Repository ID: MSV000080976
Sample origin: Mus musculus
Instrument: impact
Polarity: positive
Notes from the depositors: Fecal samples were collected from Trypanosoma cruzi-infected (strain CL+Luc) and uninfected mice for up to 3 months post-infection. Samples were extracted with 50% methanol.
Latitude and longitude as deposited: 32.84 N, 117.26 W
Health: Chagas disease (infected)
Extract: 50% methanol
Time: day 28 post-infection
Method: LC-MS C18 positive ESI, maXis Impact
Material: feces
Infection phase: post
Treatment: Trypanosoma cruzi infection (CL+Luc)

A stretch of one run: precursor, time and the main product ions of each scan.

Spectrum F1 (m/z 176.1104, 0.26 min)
m/e	68.056	70.071	71.054	71.074	84.087	86.066	87.050	98.064	113.076	114.060	116.074	130.102	159.080
Intensity	3	100	3	5	2	4	3	5	49	7	8	8	11

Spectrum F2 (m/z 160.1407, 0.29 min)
m/e	58.072	60.088	68.987	70.071	83.054	84.052	84.087	85.019	86.998	96.994	101.064	102.096	103.028	105.009	115.030	121.039	123.017	131.023	133.038	134.039	151.050	160.137
Intensity	17	8	9	21	15	7	7	26	13	9	23	10	53	12	21	29	10	9	50	12	31	100

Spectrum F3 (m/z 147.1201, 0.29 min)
m/e	84.050	84.086	85.090	87.049	102.059	130.089
Intensity	30	100	6	5	3	3

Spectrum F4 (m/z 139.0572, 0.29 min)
m/e	66.041	81.050	93.050	94.053	95.065	96.073	97.045	121.044	122.048	137.050
Intensity	5	3	100	4	18	7	5	56	3	4

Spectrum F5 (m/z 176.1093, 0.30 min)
m/e	70.071	71.074	82.071	84.049	84.087	86.998	87.048	88.998	98.065	98.982	103.029	105.007	110.014	113.012	113.075	114.059	116.075	116.992	130.102	131.004	149.014	159.080
Intensity	100	4	3	4	6	3	5	4	12	3	3	6	5	4	34	6	6	6	18	6	5	10

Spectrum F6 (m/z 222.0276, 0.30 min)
m/e	116.993	120.025	126.979	130.009	131.006	131.023	135.003	144.989	149.017	153.018	154.972	162.999	163.998	164.995	171.029	181.011	189.040	190.992	191.038	192.992	218.987	219.990
Intensity	14	17	25	13	16	13	17	31	28	31	13	100	21	23	45	14	82	34	18	15	43	14

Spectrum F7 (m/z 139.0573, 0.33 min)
m/e	66.039	68.055	93.050	94.054	95.065	96.073	97.044	105.009	120.043	121.044	122.047	137.051	139.054
Intensity	3	2	100	6	16	3	3	2	3	58	4	5	15

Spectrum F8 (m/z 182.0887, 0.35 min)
m/e	77.044	84.086	91.059	92.062	95.054	104.112	105.050	107.054	109.069	113.013	118.068	119.053	120.057	123.013	123.049	131.022	135.070	136.080	147.048	148.045	149.033	165.058
Intensity	4	4	100	4	54	4	13	18	5	7	10	69	5	4	60	17	3	82	10	5	17	3

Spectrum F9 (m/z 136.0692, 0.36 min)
m/e	91.059	92.031	93.049	94.045	107.055	109.054	110.041	119.040	120.043	121.045	136.066
Intensity	9	17	18	6	5	4	7	100	6	10	50

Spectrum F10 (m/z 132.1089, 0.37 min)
m/e	69.076	70.070	84.049	84.086	85.087	86.102	87.108	88.996	105.010	107.007
Intensity	21	5	7	32	4	100	4	8	6	10

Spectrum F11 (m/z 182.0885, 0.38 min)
m/e	77.044	91.059	92.062	95.054	96.055	103.059	105.049	107.054	109.070	113.013	118.069	119.053	120.058	123.048	124.052	131.023	136.080	137.083	147.047	148.043	149.034	165.060
Intensity	4	100	5	43	3	3	13	21	5	4	11	52	3	50	3	15	84	5	6	4	11	3

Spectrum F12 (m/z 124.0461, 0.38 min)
m/e	78.039	79.047	80.055	84.965	96.049	102.976	105.049	109.043	119.022	124.044
Intensity	38	17	43	39	27	8	5	8	5	100

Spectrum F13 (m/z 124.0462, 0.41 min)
m/e	78.039	79.047	80.054	81.057	84.966	96.049	119.026	124.043
Intensity	26	13	57	7	20	26	5	100

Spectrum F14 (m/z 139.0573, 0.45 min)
m/e	66.040	93.050	94.052	95.066	97.044	110.040	119.040	121.044	122.047	137.050	139.054
Intensity	5	100	6	10	3	9	7	62	3	11	14

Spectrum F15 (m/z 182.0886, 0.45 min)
m/e	77.043	91.059	92.062	95.054	96.058	103.059	105.049	107.054	109.069	113.014	118.069	119.053	120.058	123.049	131.023	136.080	137.084	147.049	148.045	149.034	165.058
Intensity	5	100	4	47	2	5	13	21	6	3	9	62	4	62	4	77	5	10	3	5	2

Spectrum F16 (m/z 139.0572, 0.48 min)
m/e	66.040	82.046	93.050	94.051	95.065	110.039	119.039	121.044	122.047	137.049	139.055
Intensity	5	3	100	5	13	10	11	59	3	20	17

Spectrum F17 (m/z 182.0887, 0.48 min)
m/e	77.044	91.059	92.062	95.054	103.059	105.049	107.053	109.069	117.061	118.069	119.053	120.056	123.048	124.052	131.022	136.080	137.083	147.047	148.044	149.033	165.060
Intensity	7	100	4	46	5	15	20	5	3	8	58	4	49	3	4	76	4	8	2	3	3

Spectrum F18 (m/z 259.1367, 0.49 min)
m/e	84.050	84.086	86.102	110.074	113.013	122.100	130.053	130.090	131.024	132.107	142.055	144.053	147.084	149.032	162.063	168.105	170.084	174.993	195.117	213.127	224.085	231.037
Intensity	11	100	72	11	12	8	28	17	18	52	15	20	9	15	13	20	23	10	63	43	9	25

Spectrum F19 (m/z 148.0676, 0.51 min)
m/e	65.045	84.050	84.086	85.035	85.053	85.092	86.997	91.059	102.061	105.007
Intensity	6	100	91	6	5	7	10	25	10	10

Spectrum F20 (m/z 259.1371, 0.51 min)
m/e	84.086	86.102	114.060	128.074	130.054	130.090	131.024	132.022	132.106	142.055	144.055	149.033	162.068	166.089	168.106	170.083	189.049	195.116	210.987	213.128	231.039	254.059
Intensity	100	53	7	5	10	7	13	5	43	20	7	9	9	6	16	14	6	39	6	37	7	6

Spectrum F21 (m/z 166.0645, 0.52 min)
m/e	65.044	77.045	84.965	91.059	92.064	94.049	95.054	96.057	102.972	103.059	105.050	106.050	107.054	109.071	119.053	120.088	123.048	124.054	138.994	149.048	150.058	157.011
Intensity	5	20	30	34	6	6	100	8	7	9	52	5	6	7	27	6	58	6	5	9	6	7

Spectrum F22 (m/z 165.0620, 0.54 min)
m/e	65.044	77.043	84.086	84.964	91.059	94.047	95.054	103.059	105.049	111.045	119.053	123.048	124.052	138.996	149.049	153.050	159.039	160.045
Intensity	5	13	8	22	47	8	100	6	58	5	47	31	7	5	15	6	6	5

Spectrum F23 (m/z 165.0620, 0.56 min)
m/e	77.044	84.965	91.058	95.054	96.059	102.976	103.058	105.049	106.052	119.053	120.060	120.085	120.985	123.049	124.053	133.054	134.062	138.997	147.048	157.005	159.037
Intensity	22	17	49	100	8	4	14	64	4	30	9	5	7	53	5	4	5	6	6	8	5

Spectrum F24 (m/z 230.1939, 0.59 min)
m/e	84.086	86.102	100.080	105.009	110.029	110.076	114.097	116.076	128.081	130.058	130.089	136.101	137.065	140.007	150.114	187.012	196.063	205.023	228.148
Intensity	11	7	100	6	6	6	12	9	7	6	6	5	5	9	12	6	9	10	8

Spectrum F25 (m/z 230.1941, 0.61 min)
m/e	70.071	72.087	84.086	86.102	98.981	100.081	110.072	114.096	116.074	125.075	130.091	132.109	136.103	138.100	142.091	150.058	150.113	158.067	159.021	160.032	171.079	213.160
Intensity	8	14	17	17	7	100	6	7	7	7	7	10	6	7	15	6	6	6	7	8	7	6

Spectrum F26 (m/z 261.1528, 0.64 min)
m/e	69.076	84.048	84.086	85.090	86.102	114.059	122.102	129.110	130.054	130.090	132.106	142.056	147.081	147.116	148.064	168.105	170.087	195.116	200.131	213.129	215.141	261.149
Intensity	6	14	89	7	100	13	7	6	26	14	88	9	7	5	6	11	6	21	7	14	8	8

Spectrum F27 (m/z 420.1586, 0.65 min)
m/e	84.087	86.101	102.059	116.075	130.055	136.078	147.118	161.030	173.130	175.125	182.086	244.081	258.099	259.100	270.027	417.253	418.271
Intensity	33	23	28	27	22	20	28	29	28	30	36	25	100	30	20	24	25

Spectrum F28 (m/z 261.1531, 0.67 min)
m/e	84.051	84.086	85.090	86.101	98.980	114.060	129.109	130.053	130.092	131.060	132.107	142.054	147.080	147.116	148.065	168.105	170.082	195.115	200.130	213.126	246.094	254.056
Intensity	22	100	13	89	13	10	12	40	13	9	40	16	10	8	8	14	11	36	13	19	10	16

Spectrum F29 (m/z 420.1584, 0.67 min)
m/e	86.100	102.058	110.076	116.076	129.107	130.092	132.106	147.117	156.080	244.085	246.035	258.099	259.111	271.132	294.028	388.115
Intensity	19	18	25	16	34	28	20	21	32	20	17	100	21	23	16	17

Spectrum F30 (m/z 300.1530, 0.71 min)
m/e	84.085	93.073	103.059	110.075	116.077	120.087	121.070	122.073	129.106	133.068	136.079	143.121	144.071	150.096	152.067	184.053	186.081	207.025	216.109	239.120	264.122	282.136
Intensity	4	4	5	10	9	5	100	11	5	5	5	4	4	30	6	5	4	4	4	4	7	25
